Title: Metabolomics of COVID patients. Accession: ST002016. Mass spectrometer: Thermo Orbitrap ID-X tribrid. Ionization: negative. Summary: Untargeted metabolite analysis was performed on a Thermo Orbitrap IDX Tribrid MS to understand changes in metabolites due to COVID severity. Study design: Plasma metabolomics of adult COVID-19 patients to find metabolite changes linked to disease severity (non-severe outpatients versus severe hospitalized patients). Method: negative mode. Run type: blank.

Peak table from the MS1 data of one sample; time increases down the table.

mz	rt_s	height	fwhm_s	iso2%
260.9904	675	1.3e4	14	-
460.8469	676	1.8e4	52	-
350.9806	676	1.8e4	23	-
485.0129	676	1.5e4	6	-
257.0973	676	1.6e4	14	-
452.9878	676	1.4e4	17	-
212.9931	677	1.5e4	11	-
423.3751	677	3.4e4	14	-
133.9206	677	1.7e4	40	-
146.9201	678	1.9e5	4	-
248.8965	678	2.1e4	65	-
176.9481	678	1.9e4	56	-
342.9923	678	1.5e4	21	-
401.2972	678	2.2e4	14	-
498.2786	678	2.0e4	54	-
347.0056	678	1.6e4	6	-
222.8941	678	1.5e4	5	-
274.9891	678	1.4e4	7	-
481.3430	679	2.6e4	12	-
224.9910	679	1.7e4	13	-
200.9935	679	1.4e4	17	-
174.9478	680	1.9e4	6	-
287.0259	680	1.6e4	14	-
445.0015	680	1.6e4	25	-
315.1378	680	1.4e4	4	-
114.9873	680	1.7e4	20	-
385.1823	681	4.8e4	12	-
403.1546	681	3.9e4	12	-
255.2272	681	3.0e4	14	-
453.1683	681	2.8e4	11	-
515.1376	681	1.9e4	10	-
307.1880	681	1.7e4	32	-
317.0157	681	1.6e4	21	-
336.8483	681	1.4e4	39	-
146.9201	681	2.0e5	5	-
369.2051	681	1.8e4	13	-
405.1501	681	1.4e4	12	-
355.1503	682	2.9e4	12	-
353.1923	682	1.7e4	61	-
384.1525	682	1.7e4	4	-
521.1547	682	1.5e4	12	-
515.0034	682	1.4e4	30	-
220.9989	683	1.4e4	14	-
446.9977	683	1.9e4	21	-
212.9931	683	1.6e4	3	-
100.9331	683	7.8e4	12	-
284.8712	683	2.5e4	71	-
464.8541	683	1.5e4	9	-
347.0058	683	1.4e4	3	-
263.0055	683	1.4e4	18	-
206.9838	684	1.8e4	9	-
256.9794	684	1.7e4	51	-
157.0471	684	1.3e4	4	-
526.8377	685	2.0e4	88	-
104.9848	685	1.7e4	41	-
560.8743	685	1.7e4	42	-
421.0016	685	1.5e4	10	-
199.8465	685	1.6e4	72	-
146.9201	686	1.8e5	6	-
304.9030	686	1.9e4	2	-
435.0170	686	1.8e4	4	-
294.9754	686	1.4e4	4	-
467.2763	686	8.3e4	23	-
319.0114	686	1.5e4	8	-
244.9989	687	1.8e4	17	-
419.0037	687	1.7e4	5	-
294.1759	687	1.6e4	6	-
384.1524	687	1.5e4	6	-
231.0822	687	1.4e4	19	-
284.9253	687	1.4e4	35	-
174.9477	687	1.9e4	24	-
464.8684	688	1.5e4	9	-
99.9252	689	7.2e4	4	-
116.9276	689	3.3e4	7	-
174.9556	689	2.9e4	3	-
468.2792	689	2.0e4	22	-
528.2524	689	2.0e4	34	-
241.1027	689	1.4e4	3	-
453.0076	689	1.4e4	29	-
382.9864	689	1.3e4	15	-
174.9566	689	2.2e4	14	-
222.8358	690	2.0e4	60	-
327.1561	690	1.7e4	33	-
395.0053	690	1.4e4	7	-
329.1531	691	1.5e4	3	-
258.9752	691	1.4e4	42	-
612.8216	692	1.3e4	7	-
269.1251	692	4.3e4	144	-
174.9565	693	2.1e4	6	-
415.3125	693	1.6e4	12	-
330.9946	693	1.3e4	6	-
114.9873	694	1.5e4	10	-
98.9699	694	1.4e4	7	-
363.9340	694	1.4e4	8	-
198.9271	695	8.0e4	144	-
227.0061	695	1.7e4	12	-
228.9888	695	2.6e4	60	-
421.0016	695	1.5e4	5	-
453.2775	696	1.4e4	10	-
458.2062	696	1.3e4	4	-
196.9797	697	1.6e4	3	-
233.1494	697	1.5e4	18	-
392.2832	697	1.4e4	11	-
462.8686	697	1.4e4	12	-
103.0378	697	2.0e4	71	-
452.9877	697	1.4e4	9	-
409.0016	697	1.4e4	4	-
398.9980	698	1.4e4	9	-
464.8540	698	1.5e4	13	-
280.9790	698	2.2e4	24	-
212.9932	698	1.4e4	15	-
198.9779	698	1.4e4	11	-
174.9562	699	2.2e4	13	-
229.1393	699	1.7e4	16	-
429.0074	699	1.6e4	8	-
444.8715	699	1.4e4	5	-
182.9843	700	5.4e4	55	-
339.0000	700	1.8e4	3	-
242.9999	700	1.4e4	18	-
470.9977	701	1.4e4	9	-
446.9974	701	1.5e4	12	-
317.1170	701	1.4e4	6	-
376.9957	701	1.7e4	11	-
414.9919	701	1.6e4	18	-
342.9921	701	1.5e4	12	-
341.1714	702	2.1e4	68	-
219.0000	702	1.8e4	38	-
212.9930	702	1.5e4	4	-
297.1463	703	7.6e4	234	-
217.1033	703	1.5e4	19	-
393.1630	703	2.3e4	57	-
401.0329	703	1.7e4	38	-
309.0944	703	1.6e4	41	-
146.9201	704	1.7e5	18	-
306.9919	704	1.5e4	6	-
307.1880	704	1.7e4	6	-
241.1028	704	1.6e4	8	-
212.9929	704	1.7e4	2	-
248.9735	704	1.6e4	33	-
343.0113	704	1.5e4	5	-
128.9929	704	1.5e4	9	-
196.9798	704	1.3e4	8	-
433.3226	705	2.6e4	16	-
114.9874	705	1.8e4	12	-
301.0045	705	1.5e4	9	-
99.9246	706	6.1e4	3	-
349.0011	706	1.4e4	5	-
436.9939	706	1.3e4	8	-
394.9859	707	1.4e4	7	-
304.9028	707	2.2e4	21	-
403.0116	707	2.0e4	30	-
497.0131	707	1.7e4	30	-
429.0269	707	1.7e4	24	-
306.9946	707	1.6e4	10	-
274.9893	707	1.5e4	15	-
289.0025	707	1.4e4	3	-
524.8378	707	1.3e4	11	-
540.3192	707	3.5e4	17	-
246.9754	707	1.6e4	6	-
481.0187	707	1.4e4	20	-
339.0004	708	2.1e4	8	-
362.9996	708	1.5e4	6	-
534.8755	708	1.5e4	19	-
260.9901	708	1.5e4	13	-
419.0036	708	1.4e4	13	-
556.8695	708	1.3e4	3	-
244.9988	709	1.7e4	6	-
249.0098	709	1.4e4	15	-
188.9937	709	2.3e4	73	-
277.1382	709	1.6e4	5	-
453.0075	709	1.6e4	8	-
146.9842	709	1.6e4	9	-
292.9984	709	1.4e4	8	-
336.9340	710	2.4e4	85	-
271.1126	710	1.4e4	38	-
460.8469	710	1.4e4	18	-
474.2756	710	1.4e4	9	-
309.1671	710	2.7e4	155	-
421.0018	710	2.0e4	19	-
295.9475	710	1.8e4	26	-
294.1759	710	1.4e4	7	-
448.9943	710	1.4e4	8	-
337.1977	710	1.4e4	6	-
231.0822	710	1.6e4	11	-
537.0053	710	1.4e4	3	-
464.8683	711	1.7e4	19	-
227.0062	711	1.5e4	6	-
99.9249	711	7.4e4	3	-
174.9564	711	1.9e4	2	-
207.0003	711	1.7e4	18	-
339.0000	711	1.6e4	4	-
644.8374	711	1.5e4	5	-
435.0172	711	1.5e4	9	-
146.9201	713	1.8e5	6	-
379.1476	713	2.2e4	76	-
270.9750	713	1.5e4	42	-
198.9779	713	1.4e4	8	-
420.8973	713	5.6e4	221	-
488.8833	713	3.1e4	139	-
233.1494	713	1.6e4	10	-
412.9957	713	1.6e4	7	-
447.8994	713	1.5e4	9	-
99.9252	713	6.9e4	4	-
174.9558	713	2.6e4	6	-
289.1228	713	1.5e4	10	-
380.9901	713	1.4e4	3	-
349.0016	714	1.5e4	5	-
436.9940	714	1.4e4	2	-
237.0300	714	1.4e4	6	-
133.9206	714	1.4e4	7	-
304.9028	714	1.9e4	10	-
382.9862	714	1.6e4	13	-
429.2038	715	6.8e4	29	-
485.0133	715	1.7e4	7	-
375.2852	715	3.4e5	23	-
339.0000	715	2.2e4	6	-
556.8694	715	1.6e4	9	-
498.9049	715	1.6e4	3	-
236.9936	715	1.3e4	4	-
430.9187	716	3.4e4	85	-
458.2060	716	2.6e4	27	-
301.0048	716	1.7e4	5	-
114.9872	716	1.4e4	11	-
464.8542	716	1.4e4	8	-
210.9945	716	2.5e4	38	-
520.2048	716	2.5e4	25	-
266.9130	716	1.9e4	60	-
329.0156	716	1.5e4	3	-
345.1476	716	1.5e4	20	-
404.9200	716	1.9e4	50	-
212.9931	716	1.8e4	5	-
529.0189	716	1.5e4	7	-
452.9128	717	5.1e4	48	-
506.2255	717	2.6e4	28	-
274.9503	717	1.8e4	23	-
340.9766	717	1.4e4	6	-
148.9492	717	8.9e4	63	-
229.1392	717	1.4e4	5	-
359.0053	718	1.7e4	4	-
409.0015	718	1.5e4	3	-
460.8724	719	1.7e4	18	-
317.1168	719	1.6e4	6	-
385.0215	719	1.5e4	25	-
150.9310	719	1.4e4	7	-
398.9976	719	1.8e4	13	-
412.9954	719	1.6e4	7	-
313.0043	719	1.5e4	8	-
248.9735	719	1.3e4	3	-
395.0053	719	1.5e4	29	-
278.8685	720	1.5e4	8	-
335.1822	721	2.2e4	96	-
212.9930	721	1.9e4	4	-
379.0115	721	1.9e4	4	-
372.9824	721	1.8e4	23	-
140.9926	721	1.4e4	40	-
464.8683	721	1.4e4	3	-
612.8216	721	1.4e4	4	-
319.0114	721	2.1e4	34	-
157.0083	721	1.9e4	79	-
382.9862	721	1.5e4	3	-
339.2828	721	1.4e4	5	-
465.4209	721	2.4e4	23	-
362.9993	721	1.7e4	8	-
393.0078	721	1.6e4	4	-
97.0638	721	1.6e4	29	-
269.2061	721	1.6e4	6	-
454.2813	721	1.4e4	6	-
206.9837	722	2.2e4	57	-
115.9200	722	1.7e4	4	-
298.1495	722	1.5e4	5	-
485.0135	722	1.5e4	6	-
534.8755	722	1.4e4	19	-
94.9930	722	1.6e4	43	-
201.0723	722	1.6e4	16	-
313.2313	722	1.5e4	8	-
227.0486	722	1.4e4	3	-
182.9842	723	2.8e4	7	-
262.9888	723	2.7e4	60	-
289.0040	723	1.9e4	15	-
474.2757	723	1.8e4	13	-
301.0038	723	1.7e4	5	-
185.0777	723	1.5e4	5	-
513.0067	723	1.5e4	2	-
233.1493	723	1.5e4	9	-
331.1324	723	1.4e4	3	-
215.1240	723	1.4e4	3	-
146.9200	723	2.0e5	7	-
413.2129	723	3.1e4	13	-
144.9885	723	1.6e4	40	-
524.8376	723	1.5e4	12	-
268.9991	723	1.4e4	10	-
338.9998	724	2.0e4	6	-
330.9945	724	2.0e4	20	-
114.9871	724	1.9e4	7	-
229.1029	724	1.7e4	7	-
385.0217	724	1.7e4	4	-
431.0046	724	1.6e4	5	-
324.9840	724	1.4e4	3	-
248.9548	724	3.2e5	227	-
268.9481	724	2.1e4	46	-
212.9932	724	2.0e4	17	-
349.0011	724	1.8e4	3	-
158.8895	724	1.5e4	5	-
470.9977	724	1.5e4	4	-
353.9193	724	1.4e4	26	-
451.2816	724	6.2e5	19	-
481.1990	724	2.2e4	5	-
296.9442	724	1.9e4	43	-
174.9477	724	1.8e4	6	-
453.0074	724	1.8e4	15	-
467.0231	724	1.6e4	11	-
410.9981	724	1.5e4	3	-
294.9467	725	1.2e5	180	-
398.9032	725	3.8e4	221	-
287.1071	725	1.7e4	28	-
481.2913	725	1.6e4	13	-
462.8686	725	1.6e4	9	-
381.0070	725	1.5e4	4	-
447.0172	725	3.0e4	151	-
274.9893	725	1.9e4	26	-
409.0014	725	1.8e4	5	-
306.9934	725	1.7e4	5	-
362.8667	725	1.6e4	13	-
415.0479	725	1.5e4	3	-
236.9936	725	1.4e4	5	-
316.9407	726	1.5e5	161	-
318.9948	726	2.7e4	47	-
339.0003	726	2.5e4	6	-
326.9997	726	2.4e4	109	-
419.0036	726	1.8e4	6	-
325.8990	726	1.6e4	4	-
244.9421	726	1.5e4	26	-
242.9998	726	1.4e4	5	-
182.9839	726	2.5e4	13	-
150.9310	726	1.6e4	4	-
484.9935	726	1.3e4	4	-
427.0110	727	1.8e4	20	-
376.9768	727	1.6e4	19	-
146.9201	727	2.1e5	5	-
384.9268	727	6.7e4	77	-
130.9448	727	3.2e4	4	-
174.9558	727	2.9e4	21	-
288.9849	727	2.1e4	40	-
343.0111	727	1.9e4	18	-
374.9985	727	1.7e4	5	-
477.0068	727	1.6e4	2	-
208.9994	727	4.6e4	240	-
301.0041	727	1.8e4	5	-
335.0258	727	1.7e4	19	-
159.9783	727	1.6e4	20	-
373.8965	727	1.5e4	5	-
467.0231	727	1.4e4	11	-
411.0173	727	1.4e4	4	-
255.0002	728	2.3e4	160	-
220.9988	728	1.9e4	34	-
533.0304	728	1.7e4	9	-
453.2869	728	1.6e4	14	-
133.9206	728	1.6e4	11	-
229.1393	728	1.4e4	5	-
159.0038	728	1.4e4	9	-
249.9582	728	2.0e4	40	-
433.1806	728	2.0e4	10	-
551.0207	728	1.9e4	28	-
537.0054	728	1.8e4	30	-
379.0113	728	1.7e4	12	-
277.1382	728	1.7e4	28	-
465.0442	728	1.5e4	3	-
200.8764	728	1.5e4	8	-
398.9976	729	1.6e4	5	-
544.8359	729	1.5e4	3	-
299.1797	729	1.4e4	4	-
453.2778	729	5.8e4	27	-
385.0217	729	1.5e4	3	-
349.0213	729	1.5e4	27	-
307.0114	729	1.4e4	19	-
363.9341	730	1.9e4	43	-
348.9846	730	1.4e4	2	-
283.2578	730	3.8e4	16	-
383.1810	730	1.8e4	11	-
285.2007	730	1.5e4	6	-
412.9955	730	1.4e4	5	-
431.1851	730	4.8e4	14	-
327.1728	730	2.4e4	154	-
224.9905	730	2.4e4	39	-
481.1991	730	2.1e4	5	-
397.2357	730	1.8e4	11	-
269.2062	730	1.5e4	11	-
146.9200	731	2.3e5	4	-
470.1874	731	2.7e4	16	-
191.0093	731	2.1e4	96	-
351.0370	731	2.0e4	48	-
116.9282	731	1.7e4	4	-
460.8726	731	1.6e4	9	-
324.9841	731	1.6e4	8	-
415.0481	731	1.6e4	9	-
325.8989	731	1.6e4	3	-
102.9466	731	1.5e4	5	-
391.0113	731	1.5e4	3	-
339.2827	731	1.4e4	5	-
520.8989	732	1.9e4	46	-
